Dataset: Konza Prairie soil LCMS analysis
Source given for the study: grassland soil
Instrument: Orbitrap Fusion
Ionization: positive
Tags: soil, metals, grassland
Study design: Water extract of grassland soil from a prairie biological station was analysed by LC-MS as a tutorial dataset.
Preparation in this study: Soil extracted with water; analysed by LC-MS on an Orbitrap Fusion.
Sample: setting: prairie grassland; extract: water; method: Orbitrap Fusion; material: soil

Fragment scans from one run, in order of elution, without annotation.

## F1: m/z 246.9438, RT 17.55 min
<peaks>
• 60.942 1013
• 104.011 4036
• 116.031 10000
• 129.000 530
• 138.912 408
• 156.912 444
• 174.970 406
• 176.884 1051
• 182.129 559
• 187.127 533
• 204.784 695
</peaks>

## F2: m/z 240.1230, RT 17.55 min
<peaks>
• 70.923 1770
• 72.897 1584
• 94.006 6439
• 112.031 1430
• 120.915 1435
• 137.973 6626
• 138.994 4958
• 140.075 10000
• 147.989 1506
• 150.971 1703
• 155.885 1399
• 166.011 1622
• 167.922 1449
• 179.959 1464
• 194.208 9264
• 204.112 3319
• 208.102 1992
• 211.977 3343
</peaks>

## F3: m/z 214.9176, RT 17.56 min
<peaks>
• 73.957 4501
• 80.920 3976
• 82.961 7424
• 91.003 3048
• 107.105 5434
• 109.065 8690
• 119.010 7844
• 120.963 7836
• 123.125 7793
• 127.026 8951
• 137.032 8097
• 138.860 4327
• 141.052 4486
• 151.075 7699
• 154.930 8929
• 160.821 3267
• 183.140 10000
• 197.065 4472
</peaks>

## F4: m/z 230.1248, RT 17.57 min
<peaks>
• 69.972 3252
• 81.061 10000
• 83.084 2908
• 88.068 2390
• 95.036 2332
• 101.125 6841
• 111.092 2515
• 123.864 2485
• 126.126 2732
• 135.046 5244
• 137.937 4773
• 142.057 3455
• 166.074 4331
• 167.026 4309
• 177.077 2952
• 183.968 2793
• 195.223 4678
• 198.194 2725
</peaks>

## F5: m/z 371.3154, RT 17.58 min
<peaks>
• 56.947 2537
• 69.980 935
• 91.010 1577
• 100.904 4175
• 111.030 7686
• 128.919 10000
• 143.003 903
• 146.914 4973
• 159.023 1037
• 185.103 1654
• 187.080 847
• 190.886 947
• 243.146 2257
• 268.204 1273
• 284.883 4219
• 294.164 780
• 298.998 736
• 313.003 1838
</peaks>

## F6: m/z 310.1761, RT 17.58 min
<peaks>
• 69.920 2595
• 98.015 1040
• 115.976 971
• 125.924 912
• 167.005 517
• 195.161 480
• 207.153 717
• 210.955 479
• 212.971 10000
• 231.750 550
</peaks>

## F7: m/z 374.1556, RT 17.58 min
<peaks>
• 69.977 5542
• 83.958 2488
• 85.029 1221
• 101.970 2449
• 129.932 2246
• 140.923 1799
• 147.957 3071
• 176.871 623
• 180.990 10000
• 185.045 1295
• 187.042 651
• 198.963 509
• 209.054 6177
• 227.090 1788
• 232.030 558
• 245.113 2043
• 315.209 524
• 327.939 652
</peaks>

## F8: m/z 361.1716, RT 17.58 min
<peaks>
• 69.976 1283
• 71.927 3271
• 127.037 1880
• 128.983 2300
• 141.084 3069
• 148.066 1809
• 163.026 1082
• 169.022 3640
• 180.949 1544
• 182.130 1514
• 184.983 1410
• 186.111 10000
• 187.049 1465
• 197.086 1818
• 212.991 1746
• 257.120 1113
• 288.713 1035
• 298.004 2781
</peaks>

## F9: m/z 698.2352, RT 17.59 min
<peaks>
• 69.968 557
• 85.023 5439
• 90.909 764
• 96.855 1158
• 111.066 1421
• 126.969 3992
• 140.999 10000
• 144.965 9546
• 158.939 1729
• 162.936 8735
• 221.260 475
• 261.059 778
• 272.166 447
• 420.051 458
• 427.108 1072
• 452.121 1076
</peaks>

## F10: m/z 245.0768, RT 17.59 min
<peaks>
• 73.973 1241
• 83.911 10000
• 87.990 3997
• 110.984 735
• 115.008 911
• 115.999 2983
• 133.991 6670
• 138.988 651
• 153.000 907
• 155.071 731
• 158.105 1077
• 167.015 778
• 168.058 852
• 181.031 1724
• 182.074 985
• 184.965 589
• 203.155 1197
• 213.051 820
</peaks>

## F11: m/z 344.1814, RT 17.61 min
<peaks>
• 69.896 4949
• 86.063 1182
• 183.145 922
• 231.054 10000
• 327.079 906
</peaks>

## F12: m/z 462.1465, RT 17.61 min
<peaks>
• 72.957 797
• 90.957 1112
• 148.995 2104
• 166.875 801
• 223.025 463
• 225.027 807
• 324.887 1176
• 340.980 4438
• 358.879 10000
</peaks>

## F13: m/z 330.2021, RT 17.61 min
<peaks>
• 69.922 7236
• 85.985 843
• 90.991 2379
• 94.970 2722
• 100.023 837
• 116.058 731
• 148.913 2086
• 152.977 476
• 171.067 2551
• 187.093 1870
• 199.111 692
• 217.084 1658
• 223.042 1078
• 224.935 2043
• 227.079 801
• 229.061 10000
• 286.101 1649
</peaks>

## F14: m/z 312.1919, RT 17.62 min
<peaks>
• 69.987 5293
• 71.971 673
• 97.958 475
• 115.980 1658
• 169.197 1508
• 197.166 508
• 213.014 10000
</peaks>

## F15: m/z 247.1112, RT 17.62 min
<peaks>
• 60.927 745
• 69.957 2214
• 84.116 975
• 84.954 527
• 103.912 4944
• 116.084 10000
• 129.078 534
• 155.001 1565
• 155.895 786
• 158.967 1041
• 171.085 950
• 177.022 1107
• 182.226 746
• 186.973 1653
• 199.039 737
• 201.007 711
• 201.909 554
• 204.907 1348
</peaks>

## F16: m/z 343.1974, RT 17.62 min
<peaks>
• 86.031 6851
• 86.929 3494
• 104.942 7671
• 116.022 9326
• 132.993 4487
• 154.914 10000
• 162.955 4324
• 176.868 4783
• 182.159 5850
• 183.026 8047
• 200.117 7031
• 208.021 2993
• 209.994 3518
• 213.068 2842
• 229.121 5757
• 240.190 3047
• 267.056 6265
• 309.105 7104
</peaks>

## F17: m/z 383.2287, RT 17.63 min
<peaks>
• 69.986 10000
• 86.077 987
• 125.894 710
• 127.002 1616
• 155.057 1440
• 156.912 922
• 162.031 699
• 168.978 1362
• 173.052 6011
• 177.162 1035
• 183.128 7036
• 211.132 2485
• 212.268 786
• 213.128 1627
• 227.082 578
• 270.157 9971
• 286.275 638
• 319.215 1108
</peaks>

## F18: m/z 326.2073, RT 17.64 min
<peaks>
• 86.033 1514
• 98.033 530
• 116.091 1682
• 183.019 1758
• 211.143 548
• 213.055 10000
• 229.135 831
</peaks>

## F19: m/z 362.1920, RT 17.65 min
<peaks>
• 74.005 1089
• 85.990 3315
• 101.873 2124
• 119.932 3271
• 128.999 2410
• 139.904 658
• 141.970 448
• 148.030 645
• 168.928 844
• 170.094 1065
• 185.927 444
• 187.091 828
• 197.060 6025
• 198.242 469
• 203.057 565
• 215.075 10000
• 231.149 529
</peaks>

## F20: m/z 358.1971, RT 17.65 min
<peaks>
• 69.921 9185
• 84.019 1592
• 85.901 3914
• 99.008 1009
• 101.997 894
• 116.106 926
• 132.025 2052
• 140.959 766
• 173.020 842
• 181.020 10000
• 199.193 571
• 209.019 4214
• 213.041 1273
• 227.126 1620
• 229.058 4119
• 235.989 1055
• 244.997 3564
• 340.103 1049
</peaks>

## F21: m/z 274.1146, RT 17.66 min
<peaks>
• 83.994 1011
• 84.879 1270
• 101.015 10000
• 102.010 1865
• 104.978 1159
• 109.028 1004
• 123.063 2145
• 124.940 1038
• 129.942 1698
• 136.998 1188
• 144.964 1753
• 180.133 913
• 182.913 1075
• 196.086 3162
• 209.791 960
• 213.962 1718
• 230.008 1271
• 242.201 2242
</peaks>

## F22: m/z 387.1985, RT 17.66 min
<peaks>
• 69.930 1162
• 175.011 2529
• 213.107 457
• 254.221 423
• 255.083 1074
• 272.120 10000
• 284.885 586
• 355.085 620
</peaks>

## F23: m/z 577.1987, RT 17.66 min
<peaks>
• 125.876 743
• 137.921 492
• 139.938 589
• 153.993 1794
• 156.904 650
• 157.953 2126
• 181.976 3591
• 199.006 1030
• 200.065 10000
• 218.049 575
• 241.131 792
• 259.045 3667
• 265.129 684
• 296.237 423
• 301.211 969
• 340.035 407
• 362.359 446
• 371.965 1246
</peaks>

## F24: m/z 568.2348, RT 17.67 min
<peaks>
• 126.001 5952
• 128.046 595
• 138.016 10000
• 144.145 2004
• 161.863 1671
• 168.022 3276
• 186.055 4993
• 204.069 3428
• 242.987 3569
• 259.113 428
• 289.032 892
• 425.258 443
</peaks>

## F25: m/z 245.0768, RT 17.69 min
<peaks>
• 69.930 1660
• 71.007 636
• 73.926 1213
• 83.895 10000
• 88.019 3245
• 112.009 747
• 114.024 684
• 115.049 1007
• 116.076 2651
• 134.019 4307
• 140.020 1079
• 154.996 886
• 157.991 3181
• 168.170 1339
• 181.067 1567
• 182.093 625
• 199.025 535
• 203.238 1203
</peaks>

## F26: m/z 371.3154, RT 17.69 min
<peaks>
• 54.952 728
• 56.913 1520
• 71.005 1589
• 101.042 7134
• 110.971 6309
• 129.006 10000
• 147.055 3792
• 187.004 904
• 190.917 1065
• 216.782 790
• 229.272 715
• 235.168 847
• 245.939 905
• 249.995 1072
• 284.882 1853
• 286.217 1006
• 293.131 2167
• 322.817 886
</peaks>

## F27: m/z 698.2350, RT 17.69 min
<peaks>
• 68.946 472
• 84.973 3020
• 102.902 537
• 140.982 5825
• 144.165 1456
• 144.967 10000
• 159.011 1984
• 160.973 698
• 162.072 757
• 162.871 3950
• 176.966 857
• 211.970 770
• 220.877 645
• 312.890 579
• 350.100 538
• 361.667 687
</peaks>

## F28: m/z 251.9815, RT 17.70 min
<peaks>
• 99.001 801
• 103.926 1980
• 110.952 534
• 130.913 541
• 132.026 1312
• 136.004 10000
• 162.135 658
• 164.040 518
• 179.894 1769
• 189.979 627
• 192.032 678
• 197.986 1238
• 206.059 1765
• 206.804 809
• 222.218 555
• 224.028 1506
• 234.144 972
• 234.983 790
</peaks>

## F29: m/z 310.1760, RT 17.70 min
<peaks>
• 69.936 6270
• 98.061 1810
• 115.992 1848
• 162.022 484
• 167.117 969
• 182.931 447
• 201.022 588
• 205.939 443
• 208.009 436
• 213.133 10000
• 250.111 470
• 259.920 416
• 265.216 897
</peaks>

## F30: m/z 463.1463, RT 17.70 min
<peaks>
• 73.019 777
• 90.981 1654
• 148.959 1755
• 149.977 505
• 167.003 850
• 222.953 448
• 223.918 418
• 225.059 1225
• 323.819 551
• 325.863 1182
• 341.092 1665
• 342.001 4048
• 344.026 542
• 358.924 3679
• 359.989 10000
• 430.010 723
</peaks>

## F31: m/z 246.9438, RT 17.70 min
<peaks>
• 69.991 3267
• 84.068 876
• 84.887 1576
• 85.943 1694
• 103.989 4011
• 116.113 10000
• 125.990 611
• 129.006 1198
• 138.902 1089
• 158.873 3176
• 168.992 640
• 172.908 1200
• 176.926 3088
• 182.005 735
• 201.050 615
• 203.030 615
• 204.928 2249
• 214.924 1624
</peaks>

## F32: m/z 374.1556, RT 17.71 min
<peaks>
• 69.986 7256
• 83.996 1740
• 84.903 2184
• 95.057 1233
• 101.936 2693
• 126.980 2186
• 130.008 2537
• 144.891 1411
• 148.122 2465
• 158.987 3291
• 162.967 1456
• 180.928 10000
• 199.257 1228
• 208.979 8364
• 212.042 935
• 245.025 3889
• 271.082 1306
• 285.964 906
</peaks>

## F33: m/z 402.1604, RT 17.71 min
<peaks>
• 68.984 1003
• 84.912 3359
• 96.967 670
• 108.982 2056
• 126.995 10000
• 129.074 835
• 145.056 2754
• 168.911 768
• 173.210 943
• 175.076 1035
• 186.992 7812
• 205.027 4580
• 208.991 699
• 273.199 1120
• 282.003 1095
• 298.031 831
• 367.144 663
• 370.037 791
</peaks>

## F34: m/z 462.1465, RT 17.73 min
<peaks>
• 72.958 1106
• 90.925 2054
• 145.017 503
• 148.867 1964
• 166.817 1202
• 223.002 443
• 225.039 693
• 324.899 1169
• 340.918 3906
• 342.995 467
• 358.928 10000
</peaks>

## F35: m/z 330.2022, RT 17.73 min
<peaks>
• 69.902 4312
• 73.932 886
• 86.066 1534
• 90.988 2698
• 94.964 1621
• 101.001 1072
• 116.099 4392
• 126.998 477
• 143.092 974
• 148.921 1809
• 171.093 1187
• 187.174 10000
• 199.016 622
• 217.025 5342
• 223.026 753
• 224.934 1760
• 227.077 711
• 229.082 4844
</peaks>

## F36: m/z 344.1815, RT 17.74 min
<peaks>
• 69.923 6670
• 85.028 1401
• 86.047 1737
• 91.034 661
• 99.119 471
• 115.038 467
• 125.103 479
• 129.111 521
• 155.838 509
• 183.009 871
• 185.000 557
• 229.077 1246
• 230.039 478
• 230.994 10000
• 237.011 450
• 239.068 432
• 309.020 501
• 327.053 2593
</peaks>

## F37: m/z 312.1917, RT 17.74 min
<peaks>
• 69.883 4321
• 71.991 1209
• 116.030 1482
• 149.092 418
• 169.108 1311
• 197.146 492
• 213.021 10000
</peaks>

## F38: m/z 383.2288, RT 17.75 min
<peaks>
• 70.044 5688
• 86.002 1890
• 113.047 986
• 116.107 1310
• 126.112 1230
• 127.090 2922
• 155.018 4827
• 162.171 760
• 173.044 5811
• 177.212 1558
• 183.071 3950
• 201.130 726
• 211.220 1580
• 213.087 1090
• 268.020 1078
• 270.159 10000
• 305.126 1081
• 319.172 769
</peaks>

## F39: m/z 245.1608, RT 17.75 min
<peaks>
• 69.987 1072
• 71.092 813
• 73.984 1573
• 83.909 10000
• 84.998 562
• 88.014 1902
• 112.029 713
• 114.944 652
• 115.993 2107
• 134.011 2791
• 134.960 657
• 139.079 1141
• 141.033 560
• 155.174 1614
• 158.043 3513
• 181.083 1131
• 203.133 2100
• 227.073 1083
</peaks>

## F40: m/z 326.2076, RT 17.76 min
<peaks>
• 69.963 4387
• 85.911 1307
• 115.850 1188
• 183.060 1781
• 211.078 499
• 213.117 10000
• 229.135 561
</peaks>

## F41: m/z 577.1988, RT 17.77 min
<peaks>
• 60.050 498
• 111.933 463
• 122.978 928
• 136.149 471
• 137.975 2262
• 140.153 1188
• 141.025 722
• 148.962 823
• 154.158 1196
• 181.947 7891
• 198.991 1304
• 199.998 10000
• 241.044 1204
• 259.063 2712
• 301.024 781
• 380.002 494
• 433.387 690
• 524.401 453
</peaks>

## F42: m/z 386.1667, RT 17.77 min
<peaks>
• 74.041 676
• 83.961 3015
• 85.091 609
• 111.040 1608
• 128.977 10000
• 129.933 7456
• 146.916 5693
• 194.999 1004
• 212.151 2267
• 222.991 1136
• 240.030 2190
• 241.098 1880
• 258.107 1500
• 306.072 704
• 308.035 675
• 324.062 670
• 327.112 1508
• 353.892 606
</peaks>

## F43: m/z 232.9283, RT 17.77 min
<peaks>
• 70.931 2621
• 82.919 2524
• 85.026 6058
• 114.042 1925
• 115.041 4302
• 117.862 1772
• 129.832 3070
• 137.072 2278
• 139.949 2355
• 154.866 3362
• 158.977 1748
• 169.004 4536
• 173.014 10000
• 176.782 2041
• 187.042 6058
• 190.828 1692
• 201.138 7217
• 215.189 3681
</peaks>

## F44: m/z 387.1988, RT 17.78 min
<peaks>
• 69.978 838
• 130.023 953
• 146.906 521
• 174.992 3469
• 215.117 555
• 240.214 508
• 254.101 681
• 255.048 1688
• 272.092 10000
• 355.082 435
</peaks>

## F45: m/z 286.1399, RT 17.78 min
<peaks>
• 69.933 4360
• 86.952 987
• 110.013 706
• 111.977 10000
• 115.922 1637
• 139.900 3103
• 142.939 1372
• 163.060 416
• 209.108 422
• 211.106 401
• 240.070 613
• 268.130 617
</peaks>

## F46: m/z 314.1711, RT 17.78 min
<peaks>
• 73.962 835
• 83.907 635
• 90.918 10000
• 92.006 5488
• 116.062 1099
• 138.956 578
• 146.969 600
• 148.898 6011
• 149.943 5625
• 152.967 922
• 155.073 746
• 170.993 5112
• 185.037 736
• 198.972 1042
• 213.042 6279
• 213.957 787
• 240.191 1256
• 256.151 578
</peaks>

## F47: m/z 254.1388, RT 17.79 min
<peaks>
• 72.878 2078
• 86.972 1077
• 94.063 1997
• 112.036 1056
• 123.067 1164
• 137.966 10000
• 138.915 5952
• 140.068 5744
• 149.020 1028
• 152.049 1184
• 179.156 1134
• 180.059 1287
• 190.085 1594
• 197.980 1230
• 208.089 6140
• 226.090 2212
• 236.065 1366
• 251.997 1241
</peaks>

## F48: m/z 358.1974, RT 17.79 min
<peaks>
• 69.952 8857
• 83.998 1678
• 86.012 5889
• 86.965 1008
• 132.092 2189
• 132.852 1187
• 173.042 989
• 181.041 10000
• 182.089 1511
• 207.001 937
• 208.062 926
• 209.041 7974
• 210.075 1035
• 229.020 4980
• 244.254 956
• 265.278 867
• 322.092 2668
• 340.126 1143
</peaks>

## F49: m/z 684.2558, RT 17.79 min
<peaks>
• 84.953 3689
• 90.867 941
• 97.068 555
• 126.984 3928
• 144.932 10000
• 163.043 680
• 271.950 401
</peaks>

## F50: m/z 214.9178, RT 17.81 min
<peaks>
• 69.983 4111
• 74.083 4656
• 83.933 4362
• 84.995 3958
• 94.940 5635
• 98.942 2839
• 109.029 5166
• 116.044 4024
• 123.133 4665
• 125.100 5222
• 126.972 4531
• 137.107 10000
• 137.944 2782
• 139.963 2733
• 156.046 7703
• 169.077 3717
• 183.047 6546
• 198.099 3605
</peaks>

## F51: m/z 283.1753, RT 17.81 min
<peaks>
• 57.048 595
• 86.961 795
• 89.030 10000
• 102.917 597
• 118.907 540
• 132.969 2205
• 144.858 658
• 162.059 649
• 162.802 1307
• 164.926 550
• 180.965 1011
• 186.873 1076
• 205.125 511
• 208.135 692
• 221.051 516
• 222.216 878
• 223.950 895
• 225.223 675
</peaks>

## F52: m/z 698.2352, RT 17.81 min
<peaks>
• 84.958 4377
• 96.954 1980
• 109.012 587
• 127.044 6597
• 136.983 656
• 140.962 8716
• 145.105 10000
• 162.911 3948
• 215.267 941
• 238.082 415
• 239.810 952
• 289.319 648
• 327.960 522
• 378.669 487
• 382.017 410
</peaks>

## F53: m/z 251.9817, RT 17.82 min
<peaks>
• 94.990 613
• 101.029 536
• 103.990 2393
• 110.887 569
• 132.016 731
• 135.974 10000
• 143.081 1095
• 153.196 509
• 179.963 1017
• 193.005 686
• 197.983 1444
• 199.006 465
• 205.872 684
• 208.081 487
• 216.012 800
• 217.003 547
• 223.862 773
• 238.234 618
</peaks>

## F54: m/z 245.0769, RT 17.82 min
<peaks>
• 69.956 1245
• 73.994 1179
• 83.944 10000
• 84.932 975
• 87.991 3015
• 112.035 757
• 113.924 1028
• 114.973 1028
• 115.916 2126
• 121.142 718
• 125.037 1025
• 128.892 818
• 133.930 3601
• 135.004 744
• 155.047 2664
• 158.049 1581
• 181.017 2837
• 227.141 760
</peaks>

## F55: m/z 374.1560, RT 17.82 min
<peaks>
• 84.014 1263
• 86.978 2106
• 95.007 1060
• 97.134 1543
• 102.073 1956
• 126.934 3403
• 128.945 1525
• 130.075 989
• 140.903 1711
• 145.035 3286
• 147.869 1312
• 158.991 918
• 181.031 10000
• 209.007 5654
• 223.211 1504
• 245.039 2705
• 271.134 1320
• 330.147 1477
</peaks>

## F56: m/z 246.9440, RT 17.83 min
<peaks>
• 74.005 2012
• 84.953 5156
• 86.011 5332
• 103.985 4807
• 113.974 1782
• 116.050 9453
• 154.962 2756
• 158.905 10000
• 169.103 2827
• 171.064 2465
• 173.185 2639
• 177.061 3628
• 182.985 1930
• 186.828 5137
• 199.151 2129
• 200.989 3220
• 205.054 5425
• 233.001 2915
</peaks>

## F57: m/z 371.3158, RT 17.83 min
<peaks>
• 56.926 1752
• 72.987 2715
• 90.980 1700
• 100.997 9585
• 110.991 6011
• 115.937 974
• 129.063 10000
• 146.912 7051
• 157.066 1520
• 158.809 1501
• 185.087 2140
• 186.847 829
• 213.124 932
• 222.042 884
• 277.082 833
• 285.119 3911
• 320.981 974
• 355.029 1268
</peaks>

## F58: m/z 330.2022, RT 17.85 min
<peaks>
• 69.900 2131
• 85.975 1580
• 90.943 1617
• 94.975 553
• 101.032 1516
• 116.065 5439
• 142.070 506
• 142.990 715
• 148.986 1140
• 187.074 10000
• 216.968 1472
• 223.051 797
• 224.939 1544
• 229.118 1003
• 286.183 611
</peaks>

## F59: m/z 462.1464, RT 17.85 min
<peaks>
• 72.946 1187
• 90.989 963
• 148.898 1451
• 166.914 973
• 224.947 893
• 324.956 696
• 341.044 3853
• 358.831 10000
</peaks>

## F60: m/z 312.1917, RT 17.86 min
<peaks>
• 69.891 4370
• 71.972 753
• 116.076 1248
• 125.929 410
• 169.071 1968
• 197.117 595
• 213.033 10000
</peaks>

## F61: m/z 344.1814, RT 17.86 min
<peaks>
• 69.934 8818
• 84.904 4307
• 85.952 1576
• 97.038 1256
• 114.920 10000
• 126.920 1038
• 128.939 1002
• 132.963 2246
• 159.127 1917
• 183.047 1542
• 184.937 1604
• 203.048 2135
• 213.141 920
• 229.117 2703
• 231.131 6104
• 239.075 1404
• 309.103 1659
• 326.996 4392
</peaks>

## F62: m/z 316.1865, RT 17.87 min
<peaks>
• 69.910 2129
• 71.950 789
• 73.913 433
• 86.009 1169
• 99.985 407
• 100.946 1007
• 116.013 5884
• 128.035 850
• 129.058 662
• 155.015 551
• 156.967 460
• 173.046 10000
• 229.060 1409
• 235.065 421
</peaks>

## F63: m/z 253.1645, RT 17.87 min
<peaks>
• 59.015 2937
• 91.053 2637
• 95.085 3223
• 102.918 3284
• 105.054 3281
• 122.968 2893
• 132.984 2399
• 135.957 2722
• 136.969 3311
• 140.924 10000
• 149.188 2756
• 161.094 2433
• 163.026 2203
• 178.941 4468
• 193.137 2651
• 197.097 8003
• 221.002 7729
• 235.100 2759
</peaks>

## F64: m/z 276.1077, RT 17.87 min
<peaks>
• 84.036 681
• 96.056 610
• 97.027 703
• 98.086 1046
• 108.979 418
• 125.969 2275
• 138.006 10000
• 144.006 2600
• 168.039 524
• 172.952 427
• 200.053 1084
</peaks>

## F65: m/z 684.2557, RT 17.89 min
<peaks>
• 84.956 5898
• 96.919 2190
• 108.996 746
• 126.904 3513
• 144.923 10000
• 162.807 1830
</peaks>

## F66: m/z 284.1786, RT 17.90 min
<peaks>
• 84.053 1543
• 88.935 3223
• 89.984 1289
• 98.963 609
• 151.875 1447
• 161.949 842
• 173.120 876
• 180.010 3557
• 180.975 3916
• 192.095 587
• 197.999 4478
• 206.009 1142
• 209.017 1904
• 223.879 10000
• 230.974 462
• 237.926 606
• 241.922 5098
• 247.866 541
</peaks>

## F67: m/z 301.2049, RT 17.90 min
<peaks>
• 70.063 417
• 88.933 10000
• 89.963 4824
• 115.984 780
• 132.957 3547
• 134.041 2798
• 140.979 451
• 157.973 575
</peaks>

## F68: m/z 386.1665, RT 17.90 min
<peaks>
• 69.066 1237
• 111.034 1152
• 129.018 10000
• 129.982 5928
• 147.029 4031
• 188.993 1786
• 212.075 1261
• 212.962 1261
• 223.088 1572
• 240.062 1431
• 241.068 4077
• 283.881 1166
• 308.057 1482
• 310.084 1279
• 324.173 2651
• 327.155 1791
• 327.988 2209
• 352.077 1152
</peaks>

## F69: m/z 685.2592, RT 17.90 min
<peaks>
• 85.105 5337
• 90.998 507
• 97.038 560
• 126.911 3940
• 127.980 770
• 144.872 10000
• 145.975 2588
• 162.203 635
• 164.033 401
• 311.881 419
• 324.907 434
• 354.968 403
• 359.188 454
</peaks>

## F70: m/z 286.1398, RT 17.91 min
<peaks>
• 69.985 3511
• 110.012 486
• 112.127 10000
• 115.967 1245
• 128.052 502
• 140.032 3391
• 226.012 443
• 239.872 434
</peaks>

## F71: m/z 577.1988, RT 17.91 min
<peaks>
• 84.088 692
• 86.911 526
• 89.012 430
• 96.132 973
• 138.077 1140
• 139.869 1072
• 140.845 3091
• 150.027 598
• 181.969 10000
• 200.013 7241
• 213.001 659
• 258.995 5703
• 262.192 494
• 282.106 443
• 301.102 779
• 351.302 557
• 354.068 598
• 435.123 816
</peaks>

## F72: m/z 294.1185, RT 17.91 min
<peaks>
• 83.994 775
• 98.054 485
• 125.958 2288
• 137.955 10000
• 143.971 2605
• 167.904 601
</peaks>

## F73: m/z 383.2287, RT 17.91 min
<peaks>
• 69.906 8403
• 85.968 3354
• 116.017 1205
• 125.979 1603
• 127.069 4885
• 143.027 966
• 154.911 5977
• 173.026 7783
• 182.197 887
• 183.113 6968
• 195.149 773
• 210.963 3262
• 213.079 1636
• 216.753 748
• 239.096 970
• 270.111 10000
• 272.846 775
• 365.854 1246
</peaks>

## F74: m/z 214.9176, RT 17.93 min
<peaks>
• 73.970 10000
• 80.993 2634
• 82.984 2798
• 91.119 2698
• 94.919 3538
• 105.002 3376
• 109.100 5732
• 113.103 3501
• 119.080 2971
• 121.075 2896
• 123.087 4841
• 124.979 2903
• 126.965 3508
• 137.058 5928
• 138.981 3813
• 169.048 3501
• 183.048 8550
• 197.985 5000
</peaks>
